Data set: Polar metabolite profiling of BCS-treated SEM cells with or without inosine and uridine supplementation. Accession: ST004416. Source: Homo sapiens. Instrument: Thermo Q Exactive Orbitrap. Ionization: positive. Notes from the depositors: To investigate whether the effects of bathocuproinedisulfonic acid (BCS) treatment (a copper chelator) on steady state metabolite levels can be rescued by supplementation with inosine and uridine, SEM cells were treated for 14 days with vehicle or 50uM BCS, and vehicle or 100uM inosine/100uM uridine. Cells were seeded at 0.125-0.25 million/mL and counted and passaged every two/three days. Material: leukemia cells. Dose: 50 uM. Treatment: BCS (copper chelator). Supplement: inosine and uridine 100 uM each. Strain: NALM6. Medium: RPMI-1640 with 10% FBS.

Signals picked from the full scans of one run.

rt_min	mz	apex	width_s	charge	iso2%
7.61	389.179	2.1e6	13	-	-
7.61	134.069	2.0e6	22	-	-
7.61	105.110	1.9e6	34	-	-
7.63	132.076	8.8e8	15	1	-
7.63	258.109	6.9e8	25	1	1
7.63	133.074	9.9e6	15	1	-
7.63	86.060	8.1e6	18	1	-
7.63	102.055	6.0e6	6	-	-
7.63	284.106	1.7e6	23	-	-
7.63	98.984	1.1e6	8	-	-
7.65	666.131	3.2e6	16	-	-
7.65	503.051	1.1e6	16	-	-
7.67	120.065	3.4e7	11	1	1
7.67	258.124	4.2e6	21	-	-
7.67	362.083	3.1e6	24	1	-
7.67	156.077	1.2e6	26	-	-
7.69	132.067	2.8e8	22	1	-
7.69	104.107	3.3e7	36	-	-
7.69	90.055	2.6e7	11	-	-
7.69	130.050	7.4e6	8	-	-
7.69	258.098	4.5e6	22	-	-
7.69	184.073	3.1e6	24	-	-
7.69	233.077	2.8e6	13	-	-
7.69	114.066	2.5e6	19	-	-
7.69	499.056	2.4e6	15	-	-
7.69	258.091	2.2e6	19	-	-
7.69	719.056	2.2e6	14	-	-
7.69	448.050	2.2e6	16	-	-
7.69	501.053	1.8e6	15	-	-
7.69	393.049	1.5e6	15	-	-
7.69	432.143	1.3e6	13	-	-
7.71	116.070	1.5e7	10	-	-
7.71	713.065	9.5e6	15	-	-
7.71	711.068	7.9e6	15	1	-
7.71	134.081	3.5e6	11	-	-
7.71	444.056	3.1e6	15	-	-
7.71	497.059	1.9e6	15	-	-
7.71	177.043	1.7e6	14	-	-
7.71	342.044	1.6e6	16	-	-
7.71	707.074	1.1e6	14	-	-
7.73	120.065	3.6e7	8	1	-
7.73	147.076	8.6e6	10	-	-
7.73	102.055	8.2e6	10	1	-
7.73	715.062	7.5e6	15	1	56
7.73	340.046	4.2e6	14	-	-
7.73	74.060	3.1e6	16	-	-
7.73	114.055	2.3e6	22	-	-
7.73	336.052	2.3e6	15	-	-
7.73	256.104	2.0e6	15	-	-
7.73	314.107	1.2e6	10	-	-
7.73	107.065	1.1e6	17	-	-
7.75	174.040	8.3e6	14	1	-
7.75	203.066	8.2e6	11	1	-
7.75	125.076	6.8e6	15	-	-
7.75	338.049	4.5e6	16	-	-
7.75	709.071	4.0e6	15	1	-
7.75	446.053	3.7e6	15	-	-
7.75	355.068	1.8e6	18	-	-
7.75	179.040	1.4e6	13	-	-
7.75	391.052	1.3e6	16	-	-
7.75	442.059	1.2e6	16	-	-
7.75	258.217	1.2e6	14	-	-
7.75	185.056	1.1e6	13	-	-
7.75	177.039	1.1e6	9	-	-
7.77	333.086	1.9e7	21	1	4
7.77	129.066	7.2e6	17	-	-
7.77	338.341	3.3e6	17	1	-
7.77	336.088	3.1e6	31	1	-
7.77	210.061	2.1e6	13	-	-
7.77	122.096	2.0e6	98	-	-
7.77	251.123	1.9e6	17	-	-
7.77	232.042	1.7e6	17	-	-
7.77	189.037	1.7e6	9	-	-
7.77	410.073	1.6e6	25	-	-
7.77	132.062	1.6e6	21	-	-
7.77	319.063	1.6e6	13	-	-
7.77	285.046	1.3e6	15	-	-
7.77	208.045	1.2e6	15	-	-
7.77	296.097	1.2e6	13	-	-
7.79	212.095	1.7e7	15	1	5
7.79	94.062	3.2e6	13	-	-
7.80	90.055	2.7e7	11	1	-
7.80	348.070	1.1e7	13	1	3
7.80	136.061	1.3e6	11	-	-
7.80	209.077	1.2e6	17	-	-
7.82	170.058	2.6e7	14	1	-
7.82	249.108	2.0e6	29	-	-
7.82	281.098	1.1e6	14	-	-
7.84	84.044	2.7e6	8	-	-
7.86	110.027	3.4e6	6	-	-
7.86	146.092	1.7e6	18	-	-
7.90	141.999	1.5e6	17	-	-
7.92	136.062	1.2e6	14	-	-
7.94	147.076	2.0e8	6	1	-
7.96	84.044	1.3e7	7	-	-
7.96	110.027	6.2e6	6	-	-
7.96	101.071	4.1e6	6	-	-
7.96	332.561	3.0e6	11	2	-
7.96	100.112	1.7e6	58	1	-
7.98	664.115	1.3e7	14	1	6
7.98	147.123	1.1e6	6	-	-
8.00	169.058	2.0e6	9	-	-
8.00	123.055	1.8e6	17	-	-
8.05	130.055	3.5e6	28	-	-
8.07	128.018	6.1e6	5	-	-
8.07	130.044	3.3e6	11	-	-
8.07	130.042	1.2e6	14	-	-
8.09	148.060	4.9e6	6	-	-
8.11	130.050	4.8e8	25	1	-
8.11	147.076	4.2e8	23	1	1
8.11	171.076	1.2e7	14	-	-
8.11	110.027	9.4e6	18	1	5
8.11	148.073	3.4e6	23	1	-
8.13	133.061	1.0e7	5	-	-
8.13	127.025	4.0e6	16	-	-
8.13	376.050	1.9e6	13	-	-
8.13	108.011	1.7e6	14	-	-
8.13	127.021	1.5e6	16	-	-
8.15	126.022	1.7e8	17	1	4
8.15	251.036	1.4e7	13	1	10
8.15	130.045	3.5e6	21	-	-
8.15	147.070	3.4e6	22	-	-
8.15	131.047	1.9e6	22	-	-
8.15	130.009	1.2e6	17	-	-
8.15	143.049	1.2e6	14	-	-
8.17	148.080	2.4e7	22	1	-
8.17	130.046	3.1e6	6	-	-
8.17	130.090	2.2e6	7	-	-
8.17	626.079	2.0e6	13	1	24
8.17	130.011	1.8e6	22	-	-
8.17	147.124	1.8e6	7	-	-
8.17	147.029	1.6e6	18	-	-
8.17	147.069	1.3e6	26	-	-
8.19	167.048	3.2e6	17	-	-
8.19	147.082	2.8e6	25	-	-
8.19	501.066	2.7e6	14	1	18
8.19	126.027	1.2e6	16	-	-
8.21	90.055	1.2e7	6	1	-
8.21	171.076	1.2e7	15	1	-
8.21	101.071	7.9e6	16	1	-
8.21	132.054	3.4e6	25	1	-
8.21	147.081	3.2e6	6	-	-
8.21	144.982	1.1e6	24	-	-
8.23	130.054	3.5e6	6	-	-
8.23	148.004	1.8e6	24	-	-
8.23	666.131	1.7e6	18	-	-
8.23	773.075	1.4e6	22	-	-
8.23	126.026	1.2e6	13	-	-
8.24	128.018	6.1e6	6	-	-
8.24	147.085	1.1e6	21	-	-
8.26	130.045	3.0e6	24	-	-
8.28	233.076	5.0e6	15	-	-
8.28	276.071	1.1e6	16	-	-
8.30	132.065	1.0e7	17	-	-
8.30	368.081	1.7e6	15	1	-
8.30	394.077	1.1e6	14	-	-
8.32	90.055	1.4e7	13	-	-
8.34	177.039	2.2e7	23	1	2
8.34	104.070	4.5e6	21	1	-
8.34	378.083	2.6e6	21	1	-
8.34	194.066	2.5e6	21	-	-
8.34	95.013	2.0e6	18	-	-
8.34	191.066	1.4e6	19	-	-
8.36	361.056	7.0e6	18	1	4
8.36	87.055	6.9e6	13	-	-
8.36	141.018	5.3e6	19	1	-
8.36	129.018	2.8e6	18	-	-
8.36	199.021	2.6e6	13	1	-
8.36	334.089	2.3e6	16	-	-
8.36	360.060	1.9e6	16	-	-
8.38	132.065	7.2e6	9	1	54
8.38	263.087	4.0e6	10	1	-
8.38	383.038	2.7e6	11	1	-
8.38	147.071	1.5e6	6	-	-
8.38	86.060	1.2e6	19	-	-
8.38	347.071	1.1e6	11	-	-
8.40	133.061	8.2e7	13	1	1
8.40	116.034	3.5e6	13	1	-
8.40	493.110	1.4e6	10	1	-
8.44	84.044	4.1e7	22	-	-
8.44	252.107	2.0e6	10	1	-
8.46	156.042	4.0e6	17	-	-
8.46	184.063	1.5e6	18	-	-
8.46	508.110	1.5e6	14	1	-
8.49	148.054	4.3e6	13	-	-
8.49	148.065	3.4e6	13	-	-
8.49	184.080	1.4e6	32	-	-
8.51	149.057	2.7e6	11	-	-
8.51	206.055	1.9e6	13	-	-
8.51	130.089	1.5e6	8	-	-
8.51	184.139	1.1e6	22	-	-
8.53	148.060	6.0e8	9	1	1
8.53	84.044	4.5e7	11	1	-
8.53	154.074	8.2e6	13	-	-
8.53	131.034	2.8e6	14	-	-
8.53	136.064	2.2e6	13	-	-
8.53	130.046	1.7e6	14	-	-
8.53	130.010	1.6e6	6	-	-
8.53	184.006	1.2e6	8	-	-
8.55	102.055	3.6e7	14	1	1
